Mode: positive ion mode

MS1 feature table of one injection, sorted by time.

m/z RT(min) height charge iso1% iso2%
543.274 11.37 5.7e1 2 46 -
1036.598 11.37 3.4e1 1 62 -
571.251 11.37 2.4e1 - - -
279.229 11.37 2.4e1 - - -
338.275 11.37 2.2e1 - - -
286.122 11.37 2.1e1 - - -
575.213 11.37 1.8e1 - - -
431.189 11.37 1.7e1 - - -
158.966 11.37 6.2e1 - - -
140.996 11.37 2.1e1 - - -
368.156 11.38 2.1e1 - - -
263.239 11.39 4.2e1 - - -
128.953 11.39 2.7e1 - - -
115.963 11.39 2.0e1 - - -
130.969 11.39 1.9e1 - - -
139.988 11.41 3.2e1 - - -
143.958 11.42 1.7e1 - - -
184.990 11.42 2.3e1 - - -
443.176 11.44 2.2e1 - - -
560.665 11.44 1.4e1 - - -
247.059 11.45 2.4e1 - - -
559.173 11.46 6.9e1 - - -
534.215 11.46 4.4e1 - - -
991.517 11.46 4.3e1 - - -
241.196 11.46 3.7e1 - - -
1033.505 11.46 3.6e1 - - -
413.213 11.46 2.7e1 - - -
558.175 11.47 7.4e1 - - -
229.048 11.47 5.9e1 - - -
1065.431 11.47 5.5e1 - - -
275.199 11.47 4.1e1 - - -
1063.433 11.47 3.6e1 - - -
530.248 11.47 3.6e1 - - -
410.200 11.47 3.3e1 - - -
211.039 11.47 2.6e1 - - -
403.156 11.47 2.3e1 - - -
600.179 11.47 1.8e1 - - -
500.280 11.48 7.4e1 - - -
1067.441 11.48 4.9e1 1 63 -
506.267 11.48 4.5e1 - - -
461.282 11.48 4.5e1 - - -
392.186 11.48 3.6e1 - - -
467.122 11.48 3.5e1 - - -
533.215 11.48 2.3e1 - - -
300.978 11.48 2.0e1 - - -
302.979 11.48 1.9e1 - - -
261.228 11.48 1.6e1 - - -
1038.473 11.48 3.1e1 - - -
141.958 11.48 2.2e1 - - -
1034.492 11.48 2.1e1 - - -
473.168 11.49 2.5e1 - - -
490.262 11.50 2.7e1 - - -
184.986 11.50 2.1e1 - - -
997.629 11.51 6.8e1 - - -
508.282 11.51 4.9e1 - - -
540.759 11.52 3.5e1 2 60 -
1080.523 11.52 3.3e1 - - -
558.302 11.52 1.5e1 - - -
1027.606 11.53 3.6e1 - - -
240.099 11.53 3.3e1 - - -
1082.510 11.53 2.1e1 - - -
547.294 11.53 5.9e1 - - -
287.627 11.53 5.6e1 2 45 -
548.806 11.53 4.5e1 - - -
287.127 11.53 2.8e1 - - -
278.623 11.53 2.6e1 - - -
289.629 11.53 2.5e1 - - -
574.252 11.53 2.4e1 - - -
104.107 11.53 1.5e1 - - -
288.630 11.54 5.1e1 2 46 -
619.256 11.54 4.5e1 1 42 -
546.792 11.54 4.2e1 - - -
413.220 11.54 3.4e1 - - -
139.988 11.54 2.9e1 - - -
1056.645 11.55 5.4e1 - - -
636.211 11.55 3.1e1 - - -
115.964 11.56 2.6e1 - - -
130.970 11.57 1.8e1 - - -
623.261 11.57 1.4e1 - - -
601.262 11.58 6.5e1 - - -
633.198 11.58 5.5e1 - - -
632.199 11.58 4.4e1 - - -
540.265 11.58 1.9e1 - - -
641.250 11.58 1.8e1 - - -
545.272 11.59 4.2e1 2 48 -
1149.516 11.59 3.5e1 - - -
637.199 11.59 3.5e1 - - -
423.271 11.59 3.2e1 - - -
573.226 11.59 2.9e1 - - -
1150.536 11.59 2.3e1 - - -
1085.560 11.59 2.1e1 - - -
800.439 11.60 6.9e1 2 79 -
542.779 11.60 6.1e1 - - -
311.022 11.60 4.1e1 - - -
286.123 11.60 3.0e1 - - -
617.252 11.60 2.9e1 - - -
492.300 11.60 2.8e1 - - -
632.210 11.60 2.4e1 - - -
263.236 11.60 1.7e1 - - -
243.210 11.61 6.7e1 1 15 -
